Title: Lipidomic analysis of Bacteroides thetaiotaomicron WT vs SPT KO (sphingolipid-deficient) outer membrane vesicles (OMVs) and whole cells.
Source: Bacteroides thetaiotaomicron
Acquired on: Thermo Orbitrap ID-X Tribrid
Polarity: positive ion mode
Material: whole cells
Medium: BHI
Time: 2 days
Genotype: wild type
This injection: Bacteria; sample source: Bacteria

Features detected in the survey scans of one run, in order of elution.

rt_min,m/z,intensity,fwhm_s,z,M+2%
10.81,893.657,6.4e4,3,1,-
10.81,875.668,9.9e4,3,1,-
10.82,749.696,6.5e4,6,-,-
10.83,865.703,9.2e4,8,1,-
10.84,772.274,2.1e5,2,1,54
10.85,721.626,7.0e4,3,1,-
10.86,896.738,2.9e5,3,1,20
10.86,913.764,5.3e4,3,-,-
10.87,1248.914,8.6e4,7,-,-
10.88,1087.324,6.8e4,2,-,-
10.88,1086.323,6.0e4,3,-,-
10.89,1249.917,6.9e4,8,-,-
10.90,734.587,5.8e4,3,1,-
10.91,739.543,1.1e5,2,1,-
10.92,1203.873,1.2e5,7,1,32
10.92,1220.900,5.8e4,7,-,-
10.93,1220.345,7.6e4,2,1,92
10.97,357.356,5.6e4,38,-,-
11.04,356.352,2.3e5,45,-,-
11.05,650.942,7.5e4,7,2,-
11.05,422.835,6.5e4,116,-,-
11.08,1262.929,1.7e5,7,1,-
11.09,1234.916,8.0e4,7,-,-
11.10,425.215,1.4e5,44,-,-
11.11,1217.889,2.2e5,7,1,31
11.11,458.348,1.6e5,48,-,-
11.11,1264.939,8.0e4,12,-,-
11.11,1239.871,5.1e4,7,1,-
11.14,1255.837,6.9e4,7,-,-
11.14,546.400,6.0e4,49,-,-
11.15,1265.943,5.7e4,9,1,-
11.15,414.322,1.1e5,46,1,-
11.15,403.233,5.9e4,47,-,-
11.16,906.260,2.7e5,3,1,67
11.17,397.295,6.8e4,39,-,-
11.19,276.938,6.0e4,70,-,-
11.20,262.923,9.0e4,79,-,-
11.21,731.475,3.6e5,14,1,22
11.21,406.896,1.5e5,304,-,-
11.21,768.530,9.9e4,16,-,-
11.21,230.907,5.4e4,69,-,-
11.21,726.520,5.3e4,15,1,-
11.21,558.810,9.7e4,86,-,-
11.21,710.495,8.8e4,7,-,-
11.21,723.509,7.4e4,13,-,-
11.21,1247.883,5.3e4,7,-,-
11.22,1173.863,1.4e5,8,-,-
11.22,709.493,1.2e5,16,-,-
11.22,434.869,7.5e4,42,-,-
11.23,657.950,6.8e4,7,-,-
11.23,1276.945,1.6e5,7,1,-
11.23,496.839,1.1e5,86,-,-
11.23,502.374,9.3e4,49,-,-
11.23,773.663,8.3e4,5,1,-
11.24,1174.866,1.0e5,7,1,-
11.24,769.532,7.0e4,14,-,-
11.24,1211.810,6.3e4,7,1,-
11.24,768.708,7.5e4,6,1,-
11.25,773.485,1.4e5,16,1,-
11.25,1190.890,8.5e4,6,1,38
11.25,564.827,7.4e4,87,-,-
11.25,658.451,5.7e4,7,-,-
11.26,1162.343,6.2e4,2,-,-
11.26,1294.364,6.0e4,2,1,-
11.27,360.865,1.0e5,175,-,-
11.27,1203.929,7.9e4,8,-,-
11.27,370.295,6.9e4,34,-,-
11.27,1026.320,5.4e4,3,1,-
11.28,475.297,5.7e4,40,-,-
11.28,1248.931,8.6e4,8,-,-
11.28,635.430,5.6e4,7,-,-
11.29,324.893,2.7e5,293,-,-
11.29,338.909,2.4e5,316,-,-
11.29,1231.905,2.0e5,8,-,-
11.29,1202.926,1.1e5,8,-,-
11.29,1070.329,6.4e4,2,1,61
11.30,490.822,9.9e4,132,-,-
11.30,846.293,9.0e4,2,1,87
11.30,762.773,5.3e4,41,-,-
11.31,1232.908,1.6e5,10,1,-
11.31,626.797,9.2e4,42,-,-
11.31,1269.853,6.8e4,7,1,-
11.31,818.726,6.5e4,45,-,-
11.32,1249.935,6.5e4,9,-,-
11.32,1253.887,6.2e4,9,-,-
11.32,658.956,6.0e4,8,-,-
11.33,634.796,5.6e4,9,-,-
11.34,460.868,1.4e5,96,-,-
11.34,1278.956,1.1e5,8,1,-
11.34,940.791,1.0e5,3,1,27
11.34,694.785,8.1e4,53,-,-
11.34,528.856,6.0e4,33,-,-
11.34,945.746,1.7e5,2,1,-
11.35,572.826,8.4e4,140,-,-
11.35,226.952,7.7e4,54,-,-
11.35,640.813,6.5e4,21,-,-
11.35,794.724,6.0e4,5,1,-
11.35,943.730,5.6e4,4,1,-
11.35,799.679,5.5e4,5,1,-
11.36,510.855,7.7e4,134,-,-
